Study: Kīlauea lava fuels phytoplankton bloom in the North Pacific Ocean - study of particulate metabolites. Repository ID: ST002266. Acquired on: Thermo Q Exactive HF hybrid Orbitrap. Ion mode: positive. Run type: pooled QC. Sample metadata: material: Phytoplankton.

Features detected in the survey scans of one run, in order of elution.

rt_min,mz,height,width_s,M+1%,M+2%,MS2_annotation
11.75,111.0205,6.5e6,2,-,-,
11.75,110.5219,6.4e6,2,-,-,
11.75,109.0228,5.3e6,2,-,-,
11.75,113.9639,5.1e6,2,-,-,
11.75,152.9949,5.1e6,2,3,-,
11.75,131.5336,4.3e6,2,-,-,
11.75,138.9954,3.9e6,2,-,-,
11.75,139.9879,3.8e6,2,-,-,
11.75,98.5125,3.6e6,2,-,-,
11.75,205.0172,2.5e6,2,-,-,
11.75,109.5219,1.9e6,2,-,-,
11.75,132.5313,1.8e6,2,-,-,
11.75,169.9773,1.8e6,2,-,-,
11.75,181.0144,1.6e6,2,-,-,
11.75,158.9860,1.5e6,2,-,-,
11.75,141.9834,1.5e6,2,-,-,
11.75,153.9934,1.5e6,2,-,-,
11.75,145.9855,1.4e6,536,-,-,
11.75,196.0480,1.3e6,2,16,-,
11.75,137.9876,1.2e6,2,-,-,
11.75,155.9906,1.2e6,2,12,9,
11.75,167.9985,1.0e6,2,-,-,
11.75,244.9575,1.0e6,2,-,-,
11.75,180.9898,8.9e5,2,-,-,
11.75,128.9509,7.5e5,2,-,-,
11.75,211.9879,7.4e5,2,-,-,
11.75,246.9546,7.2e5,2,-,-,
11.75,170.9611,7.0e5,2,-,-,
11.87,110.5222,7.0e5,4,-,-,
11.92,425.2874,1.1e6,4,27,4,
11.92,420.3320,7.0e5,4,24,4,
12.28,271.2744,7.9e5,4,17,-,C16H35N2O+
12.44,198.0106,2.4e6,511,-,-,
13.09,338.3419,1.1e6,3,25,3,FA 22:1 amide; C22H43NO [M+H]+
14.43,537.5357,1.7e6,4,36,8,
14.79,565.5671,1.3e6,4,41,9,
14.91,663.4543,1.4e6,3,43,12,
17.44,171.1492,2.6e6,6,10,-,
17.44,100.0761,1.8e6,22,5,-,
17.44,158.0270,7.4e5,12,5,4,
17.45,214.0895,1.8e7,13,11,4,
17.45,118.0654,4.5e6,12,9,-,
